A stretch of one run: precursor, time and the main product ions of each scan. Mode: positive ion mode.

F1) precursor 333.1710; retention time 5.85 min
strong (>30%): 81.0686 135.0517 218.8571 219.1337 253.2182
medium (5-30%): 177.0376 184.1413 185.1169 229.9634 254.2202 290.1603 331.2238

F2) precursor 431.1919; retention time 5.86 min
strong (>30%): 158.9655 260.1557 287.1836 305.2058 367.1457 384.8587 385.1576 386.1724 429.2214
medium (5-30%): 148.9767 225.1460 243.1582 269.1926 429.1514

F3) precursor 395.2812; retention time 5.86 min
strong (>30%): 135.1210 194.8812 355.1552 357.1479 395.2754
medium (5-30%): 130.8915 243.2082 306.9106 311.1271 319.3476 334.2131 356.1671 373.1432 387.1564

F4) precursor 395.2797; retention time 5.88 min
strong (>30%): 324.1849 355.1515 395.2749
medium (5-30%): 140.0712 203.1122 222.9004 280.1716 297.2045 309.1968 325.1381 355.9528 356.1630 357.1547 393.1744

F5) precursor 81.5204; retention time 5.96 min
strong (>30%): 79.0210

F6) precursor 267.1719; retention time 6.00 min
strong (>30%): 98.9850 131.1009 180.9490 207.1344 211.0283 236.0869
medium (5-30%): 196.0017 207.0972 245.0136

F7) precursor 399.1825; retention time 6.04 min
strong (>30%): 399.1776
medium (5-30%): 200.9187 269.1075 293.0464 299.1656 312.2364 315.3084 318.2465 319.2222 343.0845 350.8717 369.2187 389.2525 397.2955

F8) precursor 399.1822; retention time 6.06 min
strong (>30%): 399.1790
medium (5-30%): 128.9554 158.9679 163.1502 163.8979 212.9046 256.1930 283.2629 305.2820 335.2318 353.9596 381.4444 397.1718 397.3824

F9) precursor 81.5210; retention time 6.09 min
strong (>30%): 78.9586 79.0165 79.5216

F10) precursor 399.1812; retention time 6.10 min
strong (>30%): 319.2843 399.1845
medium (5-30%): 124.9932 133.0872 151.0954 233.0711 262.1386 326.8763 333.1332 350.7265 357.1960 359.2287 361.4032 397.1782

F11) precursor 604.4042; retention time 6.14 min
strong (>30%): 333.1448 334.1813
medium (5-30%): 294.2386 296.2247 331.1764 334.1543 335.2243 337.1169 342.2708 370.9326 432.2880 444.2122 551.6927 581.2374

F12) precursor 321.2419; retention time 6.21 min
strong (>30%): 244.2856 255.3152 263.1444 264.9315 281.2548 300.6710 317.6651 318.3638 319.2267 319.2871
medium (5-30%): 133.0988 261.0515

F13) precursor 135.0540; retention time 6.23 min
strong (>30%): 135.0526
medium (5-30%): 86.7149

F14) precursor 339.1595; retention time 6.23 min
strong (>30%): 142.9400 339.1574
medium (5-30%): 111.1192 170.8992 223.1499 229.8636 237.1759 263.2086 269.1629 285.1941 286.7782 321.3264 326.6640 337.1094

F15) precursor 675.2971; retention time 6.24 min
strong (>30%): 158.9653 226.9510 249.0395 330.2047 333.1991 351.1561 365.1367 366.1430 366.1828 370.7450 424.8398 441.2702 552.2535 673.7876

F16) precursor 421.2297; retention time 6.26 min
strong (>30%): 341.2661
medium (5-30%): 147.9805 181.1468 182.9285 216.9279 278.0681 279.0440 306.2102 339.1633 342.2690 369.1649 373.1920 419.1239 419.2786

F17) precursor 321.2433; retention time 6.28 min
strong (>30%): 111.1149 125.1309 127.1502 248.0985 259.8922 262.2058 263.1987 291.1459 317.8417 318.1360 319.2331
medium (5-30%): 260.0076 317.2923

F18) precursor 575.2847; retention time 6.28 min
strong (>30%): 575.2836
medium (5-30%): 123.1168 215.1533 237.2338 267.9990 334.1506 365.1322 427.2203 455.3299 464.1358 505.1658 530.1194 536.1352 544.9114

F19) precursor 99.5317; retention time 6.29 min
strong (>30%): 80.8412 88.0228 90.5190

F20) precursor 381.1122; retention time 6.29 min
strong (>30%): 135.0560 151.0739 212.9013 276.0717 339.1558 340.1542
medium (5-30%): 119.0615 229.0529 295.1675 319.2083 339.1995 341.1490 343.2314 381.1158

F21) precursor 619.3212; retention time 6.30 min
strong (>30%): 89.0605 167.0676 213.0756 253.0382 293.8537 301.3227 330.2061 339.1831 342.1896 365.1395 499.3602 546.2915 553.3193 555.0563

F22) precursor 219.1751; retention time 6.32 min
strong (>30%): 179.1370 219.1748
medium (5-30%): 90.9777 121.0426 123.0376 137.1166 161.0965 163.1096 188.1028

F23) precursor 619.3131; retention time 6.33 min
strong (>30%): 292.2199 587.3435 619.3147
medium (5-30%): 189.0942 265.1873 268.9381 280.1918 300.9193 309.1621 339.1653 366.1413 381.2853 499.3599 513.0380

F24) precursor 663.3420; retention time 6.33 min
strong (>30%): 663.3364
medium (5-30%): 97.1044 133.0873 176.0994 180.1046 299.1039 339.1516 437.1900 438.1803 506.3343 563.0798 569.3172 573.6486 583.0118

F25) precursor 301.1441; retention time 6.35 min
strong (>30%): 110.1150 153.0014 189.1184 203.0780 238.0954 259.1681 260.1616 261.8259 275.1537 285.1635

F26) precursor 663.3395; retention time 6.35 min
strong (>30%): 365.1340 663.3339
medium (5-30%): 123.0528 135.0514 142.9528 331.1941 337.1019 339.1490 421.2314 491.3152 531.2557 543.3887 637.3950 647.9680

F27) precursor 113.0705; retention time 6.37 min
strong (>30%): 86.0616 102.0113

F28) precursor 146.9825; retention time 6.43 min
strong (>30%): 123.9635 133.9603 146.9815
medium (5-30%): 124.9667 135.0541

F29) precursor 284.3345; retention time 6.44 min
strong (>30%): 82.9433 123.1234 165.9486 167.1369 199.1126 216.1259 224.9328 238.9677 243.1394 247.1971 257.0400 261.1537 266.2696
medium (5-30%): 107.0828

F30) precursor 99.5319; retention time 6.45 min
strong (>30%): 79.0186 87.0002

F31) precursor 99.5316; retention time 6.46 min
strong (>30%): 88.0216 97.0277

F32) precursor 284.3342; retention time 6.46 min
strong (>30%): 76.0763 135.1137 149.1293 185.1597 194.9417 194.9917 214.8062 219.2126 230.2222 258.0836 267.1562 270.7342 273.1481 278.7015

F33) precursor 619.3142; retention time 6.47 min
strong (>30%): 619.3090
medium (5-30%): 175.1132 227.1934 255.0064 262.8759 309.1612 315.1630 341.0202 350.1449 352.2806 360.8960 424.8759 504.7141 616.6428

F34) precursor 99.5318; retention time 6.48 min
strong (>30%): 93.2338

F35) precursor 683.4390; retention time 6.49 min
strong (>30%): 683.4326
medium (5-30%): 111.0438 127.1504 177.1089 183.0982 298.1688 337.2375 381.1879 561.9614 605.4309 606.4270 645.8999 681.4130 681.8395

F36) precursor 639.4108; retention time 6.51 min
strong (>30%): 639.4098
medium (5-30%): 124.0788 161.0939 177.1090 254.1343 271.1408 294.2564 305.9461 399.2514 416.2222 478.9019 525.9432 553.2935 595.3572

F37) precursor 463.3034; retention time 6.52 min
strong (>30%): 135.0532 463.2990
medium (5-30%): 186.1194 243.9406 257.9532 272.1898 324.8873 330.9160 339.7221 349.2457 350.1606 416.3074 456.8003 461.2831

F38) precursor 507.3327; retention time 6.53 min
strong (>30%): 507.3280
medium (5-30%): 89.0604 90.9814 115.0742 171.0611 177.1035 200.0990 227.1337 259.1160 287.1402 309.2281 482.9708 497.3204 504.3495

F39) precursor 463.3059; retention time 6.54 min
strong (>30%): 463.3051
medium (5-30%): 133.1032 158.9753 164.0735 220.1326 250.1768 377.1863 377.2488 383.2874 417.1515 427.8868 431.2091 454.8254 461.3253

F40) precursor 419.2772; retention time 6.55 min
strong (>30%): 419.2776
medium (5-30%): 160.0554 175.1503 216.9250 281.1577 308.9134 331.2125 333.1736 350.8938 374.9307 380.7606 412.3356 415.8851 417.3140

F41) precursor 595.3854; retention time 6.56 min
strong (>30%): 595.3796
medium (5-30%): 133.0871 155.0675 277.2097 326.9025 445.7179 453.5324 510.2748 525.2038 532.9028 563.2911 564.3301 592.3805 592.8743

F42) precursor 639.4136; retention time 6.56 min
strong (>30%): 639.4069
medium (5-30%): 166.0870 227.9977 301.1409 315.1668 375.1963 375.2541 391.2047 504.7726 531.4667 554.3067 556.3549 605.0086 606.9278

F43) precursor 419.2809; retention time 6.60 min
strong (>30%): 98.9732 127.1526 174.1306 251.1721 311.2987 315.2179 353.1689 375.2006 381.3471 395.1697 413.2896 414.1877 416.3763 416.7132

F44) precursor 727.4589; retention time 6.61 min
strong (>30%): 140.0619 289.1644 328.1576 346.8227 422.3143 423.9303 532.1324 631.7545 651.9340 666.3844 700.7900 727.4532
medium (5-30%): 229.0954 709.3771

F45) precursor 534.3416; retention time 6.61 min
strong (>30%): 111.0500 117.0907 212.1216 228.9148 242.1298 252.3176 269.8813 279.2270 315.7323 386.7961 465.2965 496.2569 531.3924 531.8204

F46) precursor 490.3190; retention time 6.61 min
strong (>30%): 173.1295 177.1116 224.9689 257.2668 328.2621 333.2282 365.1332 383.2643 395.1844 402.8439 414.2443 443.1984 488.2655 488.3622

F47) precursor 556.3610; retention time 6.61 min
strong (>30%): 85.1038 87.0468 158.9703 177.1063 220.1151 235.1312 262.9023 283.2226 305.1290 326.8654 459.8018 537.8228 548.2786 553.3676

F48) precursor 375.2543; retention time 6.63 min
strong (>30%): 135.0564 210.1886 245.2255 265.1358 283.1561 305.1365 345.9201 358.1934 375.2529
medium (5-30%): 312.1139 343.7743 357.3131

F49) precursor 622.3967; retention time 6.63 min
strong (>30%): 142.9413 219.1751 388.9158 556.8718 575.6992 604.4234 612.4296 619.3199 619.4474 622.3885
medium (5-30%): 210.1194 405.2232 507.1898 587.3585

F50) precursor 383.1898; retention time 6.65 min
strong (>30%): 142.9404 383.1866
medium (5-30%): 91.0537 109.0992 129.1002 166.1695 297.7676 317.1516 336.3266 338.3386 346.1495 356.1336 367.2766 381.3256

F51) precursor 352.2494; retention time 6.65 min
strong (>30%): 81.0203 101.0618 123.0796 142.0154 142.9415 165.1175 181.1794 189.1245 227.1253 236.2186 333.3341 341.2088 350.2992 350.3354

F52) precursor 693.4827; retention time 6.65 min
strong (>30%): 693.4785
medium (5-30%): 226.9724 265.1293 342.2015 354.1845 363.2930 383.1831 392.3238 512.8132 571.3791 651.9655 657.3392 675.5660 690.5620

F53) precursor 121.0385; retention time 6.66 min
strong (>30%): 108.8770 121.0378

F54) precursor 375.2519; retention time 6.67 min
strong (>30%): 136.9234 375.2546
medium (5-30%): 230.0871 281.1315 283.2196 288.9213 293.9088 333.1451 336.7851 351.1404

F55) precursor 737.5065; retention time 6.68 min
strong (>30%): 737.5001
medium (5-30%): 201.8814 226.9573 294.9633 298.9217 355.2894 407.3328 422.3312 502.7917 513.3175 658.1448 670.9624 734.4177 735.4349

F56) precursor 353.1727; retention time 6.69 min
strong (>30%): 93.0669 127.0923 133.9791 142.9483 150.0907 165.1148 184.0712 194.1157 228.0853 240.1473 331.3084 351.3326 351.3670 353.1690

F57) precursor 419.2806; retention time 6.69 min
strong (>30%): 419.2777
medium (5-30%): 82.9436 163.0462 236.8394 291.2248 298.6846 315.2912 316.2312 319.2162 361.6646 377.1688 395.1744 395.2244 417.2661

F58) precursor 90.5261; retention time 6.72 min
strong (>30%): 79.0171 88.0218 90.5287
medium (5-30%): 88.3431

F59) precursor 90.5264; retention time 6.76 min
strong (>30%): 79.0170 88.0225
medium (5-30%): 88.1209

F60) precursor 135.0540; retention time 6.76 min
strong (>30%): 135.0536
medium (5-30%): 117.9942

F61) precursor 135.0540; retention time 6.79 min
strong (>30%): 135.0527
medium (5-30%): 103.0103 132.8533

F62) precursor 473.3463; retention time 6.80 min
strong (>30%): 473.3448
medium (5-30%): 135.0538 163.1501 213.0176 248.9893 288.9142 297.2422 335.3336 335.3846 347.8382 352.3152 364.7304 406.9739 471.3756

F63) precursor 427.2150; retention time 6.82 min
strong (>30%): 107.9667 139.1126 144.9431 201.1472 226.9482 257.1043 260.9133 285.1339 288.9178 291.1906 303.2319 385.1921 387.1602 395.2796

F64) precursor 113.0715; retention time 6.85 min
strong (>30%): 80.9916 86.0698 87.0598 113.0678

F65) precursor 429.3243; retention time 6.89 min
strong (>30%): 151.0982 429.3203
medium (5-30%): 89.0577 133.0819 203.0925 236.1541 276.8625 312.1522 329.7413 336.3179 337.3180 372.3861 427.2089 427.3096

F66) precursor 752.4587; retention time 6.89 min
strong (>30%): 752.4572
medium (5-30%): 89.0586 133.0804 284.2690 332.0314 382.8713 427.2211 581.3625 605.3864 668.3063 728.4198 742.4647 749.9536 750.3762

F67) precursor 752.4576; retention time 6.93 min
strong (>30%): 283.2667 425.0405 752.4473
medium (5-30%): 226.9509 232.1397 267.1208 287.1689 375.2311 474.2036 716.4819 717.3925 726.4502 731.1536 749.4459

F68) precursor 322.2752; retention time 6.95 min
strong (>30%): 163.1373 201.9263 211.1667 265.2453 287.2532 322.2751
medium (5-30%): 129.9850 227.0948

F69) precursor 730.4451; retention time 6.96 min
strong (>30%): 730.4355
medium (5-30%): 133.0826 195.1226 320.8737 411.3226 435.2632 460.8343 507.2739 607.8497 635.3736 719.4931 720.4911 727.2708 728.9345

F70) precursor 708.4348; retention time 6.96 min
strong (>30%): 708.4318
medium (5-30%): 224.9987 305.1463 338.2352 381.2685 382.3029 456.8340 471.2331 614.4184 619.7097 628.0205 643.3798 698.4592 702.8604

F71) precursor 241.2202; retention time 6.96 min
strong (>30%): 127.1459 131.0074 177.1618 181.1923 205.1268 205.1938 224.2117
medium (5-30%): 123.1279 205.2465 239.1186

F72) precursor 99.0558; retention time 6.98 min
strong (>30%): 97.0103 99.0568
medium (5-30%): 88.0199

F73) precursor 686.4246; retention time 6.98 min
strong (>30%): 133.0879 178.9612 210.1161 232.1307 283.2742 325.2242 355.7989 506.7142 578.6893 597.3433 664.4346 682.1041 683.9160 684.0898

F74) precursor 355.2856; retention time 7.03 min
strong (>30%): 96.0879 117.0671 118.0850 149.1321 179.1822 220.9303 245.2252 310.3241 331.3074 332.2960 337.2340 338.3389 351.3041 353.0098

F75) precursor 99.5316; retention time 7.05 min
strong (>30%): 79.0152 79.8661
medium (5-30%): 80.6162

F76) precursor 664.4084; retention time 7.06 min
strong (>30%): 89.0605 97.1004 166.0898 175.1320 177.1116 199.0933 225.1182 243.1119 270.9214 317.2184 582.4515 620.3688 661.4413 661.8998

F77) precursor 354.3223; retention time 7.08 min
strong (>30%): 113.1344 140.0686 149.1293 177.1615 221.7464 303.1827 304.1738 329.2820 331.1758 332.3169 333.3038 338.8824 352.3216 354.3199

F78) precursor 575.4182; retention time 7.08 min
strong (>30%): 222.1553 250.1702 303.1846 356.2411 367.2333 406.1912 411.0598 459.2552 505.2147 526.3343 548.0494 552.9070 553.3326 575.4116

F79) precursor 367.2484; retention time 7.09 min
strong (>30%): 367.2435
medium (5-30%): 169.0838 171.0030 175.9855 181.0529 183.1167 186.9910 224.9118 250.1828 267.1758 319.2401 340.1688 365.1428 365.2656

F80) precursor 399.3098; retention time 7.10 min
strong (>30%): 399.3105
medium (5-30%): 136.9183 239.0845 264.1254 311.1438 311.3017 312.9496 315.1772 356.2750 373.6913 397.1981 397.2819 397.3136
weak (<5%): 211.9620

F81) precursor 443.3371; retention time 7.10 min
strong (>30%): 443.3354
medium (5-30%): 135.1207 193.1880 233.0706 255.1208 279.2032 288.9306 295.1845 299.2621 356.8721 379.1823 424.1343 441.2194 441.3178

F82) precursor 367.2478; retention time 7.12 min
strong (>30%): 367.2484
medium (5-30%): 189.0614 204.1455 221.9159 223.7507 227.1760 243.0996 303.1072 307.8661 324.3643 339.8946 346.3453 365.1335 365.2721

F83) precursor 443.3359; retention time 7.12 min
strong (>30%): 443.3357
medium (5-30%): 156.9906 178.1269 226.9812 267.1699 288.2016 301.2092 361.2863 394.2600 397.1957 416.0236 418.4245 440.7778 441.2387

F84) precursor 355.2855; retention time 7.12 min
strong (>30%): 355.2818
medium (5-30%): 99.0583 161.1344 215.0255 218.9188 280.0886 285.1641 288.9482 313.2812 314.2981 331.3015 349.3090 353.1599 353.3426

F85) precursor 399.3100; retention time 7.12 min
strong (>30%): 399.3116
medium (5-30%): 109.1034 142.9364 237.8688 285.2850 331.2274 352.3227 381.3008 393.6955 395.3033 397.1892 397.3146
weak (<5%): 251.7620 343.2911

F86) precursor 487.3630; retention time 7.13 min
strong (>30%): 487.3592
medium (5-30%): 130.1122 219.1720 222.9066 245.1412 248.2369 289.1511 327.2578 357.8318 377.1682 421.1057 427.2153 481.5476 485.1270

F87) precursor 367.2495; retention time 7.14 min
strong (>30%): 367.2449
medium (5-30%): 89.0662 155.0555 157.1552 254.8961 287.2875 326.2477 347.1788 357.2152 365.1477 365.1907 365.2677 365.3135 365.3282

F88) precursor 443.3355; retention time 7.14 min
strong (>30%): 443.3358
medium (5-30%): 107.9741 166.9986 184.9926 185.9026 197.0809 272.1769 299.2554 352.9653 359.8967 415.2007 421.7143 428.3403 441.2070

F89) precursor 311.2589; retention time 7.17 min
strong (>30%): 155.1150 161.1119 224.9187 275.6960 298.1901 306.8170 309.1380 309.2115 311.2577
medium (5-30%): 106.9577

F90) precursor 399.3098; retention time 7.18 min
strong (>30%): 399.3130
medium (5-30%): 83.9775 108.0775 120.0841 149.1008 187.0244 201.0657 272.1509 274.1560 277.0980 352.3456 357.1404 397.2030 397.3126

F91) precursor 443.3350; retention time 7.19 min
strong (>30%): 136.9211 142.9398 185.0846 190.9477 267.0824 273.1754 343.1845 394.2644 407.2075 414.3058 415.2009 419.6667 441.2229 443.3357

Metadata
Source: Homo sapiens
Acquired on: maXis
Study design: Skin molecules were sampled by swabbing the hands of volunteers and their mobile phones to test whether traces of a person can be detected on objects. Runs cover several hand samples per volunteer plus one phone sample.
Sample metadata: extract: ethanol-water (1:1); clinical group: healthy; material: hand skin swab; method: C18 reverse phase, ESI positive, maXis
Project: Trace detection of skin molecules on objects Volunteers 1-11 MS/MS Data
